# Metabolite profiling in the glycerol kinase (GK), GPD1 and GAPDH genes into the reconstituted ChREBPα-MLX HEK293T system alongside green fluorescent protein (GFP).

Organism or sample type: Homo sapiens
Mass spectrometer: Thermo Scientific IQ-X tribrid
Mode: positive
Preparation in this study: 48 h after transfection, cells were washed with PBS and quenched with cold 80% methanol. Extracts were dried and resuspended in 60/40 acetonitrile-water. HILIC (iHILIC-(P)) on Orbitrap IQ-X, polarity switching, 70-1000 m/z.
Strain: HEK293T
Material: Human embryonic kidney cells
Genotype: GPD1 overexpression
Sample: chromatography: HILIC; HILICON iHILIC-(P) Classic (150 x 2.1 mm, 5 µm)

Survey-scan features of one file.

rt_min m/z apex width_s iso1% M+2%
5.97 118.086 1.0e8 8 0 -
5.97 130.086 3.7e6 8 7 -
5.97 175.072 1.0e6 9 9 -
5.97 394.183 8.5e5 9 15 -
5.99 116.071 3.0e7 5 - -
5.99 72.081 2.7e7 9 5 -
5.99 119.090 6.2e6 11 8 -
5.99 118.091 9.4e5 9 17 52
6.02 118.086 6.8e7 8 0 1
6.02 72.081 1.7e7 9 8 -
6.02 240.109 1.4e6 9 - -
6.07 127.050 2.8e6 6 - -
6.07 203.139 1.5e6 6 - -
6.07 278.065 1.2e6 6 - -
6.07 327.159 1.2e6 6 - -
6.07 160.097 1.1e6 6 - -
6.07 116.083 9.4e5 6 - -
6.10 70.067 1.1e6 12 - -
6.10 70.067 9.2e5 12 - -
6.14 116.071 2.1e9 6 0 -
6.14 117.074 1.2e8 9 2 -
6.14 70.065 1.2e8 6 3 -
6.14 368.167 6.8e6 6 - -
6.14 194.048 4.0e6 6 - -
6.14 132.102 3.3e6 16 - -
6.14 131.082 3.0e6 9 - -
6.14 231.134 2.2e6 6 - -
6.14 144.982 1.8e6 18 - -
6.17 138.053 1.2e6 10 - -
6.22 70.065 3.9e7 7 - -
6.22 157.097 1.2e7 10 8 -
6.24 170.093 1.9e7 7 6 -
6.24 228.100 1.2e7 9 7 1
6.24 212.095 6.2e6 12 11 5
6.24 156.102 2.6e6 7 8 38
6.24 277.086 1.3e6 6 11 -
6.26 173.092 2.4e6 7 7 -
6.26 124.087 1.1e6 9 - -
6.26 203.053 1.0e6 9 - -
6.26 219.027 9.5e5 7 - -
6.29 180.087 3.7e6 7 6 -
6.29 127.039 1.6e6 6 6 -
6.29 145.050 1.5e6 6 6 -
6.29 198.097 1.1e6 6 7 -
6.29 224.059 1.0e6 7 - -
6.31 218.103 2.4e6 11 10 -
6.31 85.028 1.9e6 7 4 -
6.34 192.087 1.3e6 12 8 -
6.34 148.097 1.0e6 6 7 -
6.36 132.102 1.3e6 8 - -
6.41 711.071 2.6e6 6 11 108
6.41 715.065 2.5e6 6 - -
6.41 717.062 1.4e6 16 9 43
6.41 709.074 1.4e6 6 8 -
6.41 159.077 9.8e5 21 7 -
6.41 179.041 9.2e5 6 - -
6.41 177.044 8.3e5 16 - -
6.44 350.103 3.5e6 6 13 4
6.46 170.093 2.4e7 4 7 -
6.46 165.055 2.3e7 4 10 7
6.46 136.076 1.4e7 4 8 -
6.46 247.058 1.3e7 6 7 -
6.46 174.033 2.8e6 4 - -
6.46 198.089 2.2e6 4 - -
6.46 362.103 1.6e6 6 - -
6.46 114.055 1.5e6 4 - -
6.46 147.044 1.3e6 4 - -
6.46 119.049 1.0e6 4 - -
6.46 233.114 9.9e5 6 - -
6.46 289.050 9.7e5 6 - -
6.46 204.098 7.4e5 6 - -
6.49 182.081 1.4e8 6 10 -
6.49 189.124 7.5e6 6 8 -
6.49 132.066 4.5e6 4 - -
6.49 380.113 1.3e6 6 - -
6.49 238.071 8.5e5 6 - -
6.54 148.097 1.3e6 8 - -
6.57 162.113 6.6e8 6 8 -
6.57 163.110 2.4e6 6 - -
6.57 103.039 1.6e6 6 - -
6.57 213.099 1.5e6 6 11 -
6.57 146.081 1.2e6 10 - -
6.57 161.092 1.2e6 6 - -
6.57 133.061 1.2e6 6 - -
6.57 90.091 1.1e6 9 - -
6.57 323.218 8.5e5 5 - -
6.57 205.069 7.7e5 6 - -
6.59 178.071 3.9e6 6 - -
6.59 166.053 3.3e6 7 - -
6.61 263.070 3.1e6 9 10 -
6.61 147.022 2.0e6 7 - -
6.61 252.108 1.5e6 7 - -
6.64 282.119 6.4e6 12 11 2
6.64 262.129 2.1e6 6 - -
6.66 310.114 4.7e6 6 11 -
6.66 274.093 2.4e6 7 13 -
6.66 292.103 1.7e6 7 12 -
6.66 348.070 1.1e6 7 - -
6.69 146.118 1.7e8 8 8 -
6.69 160.133 6.5e7 6 8 -
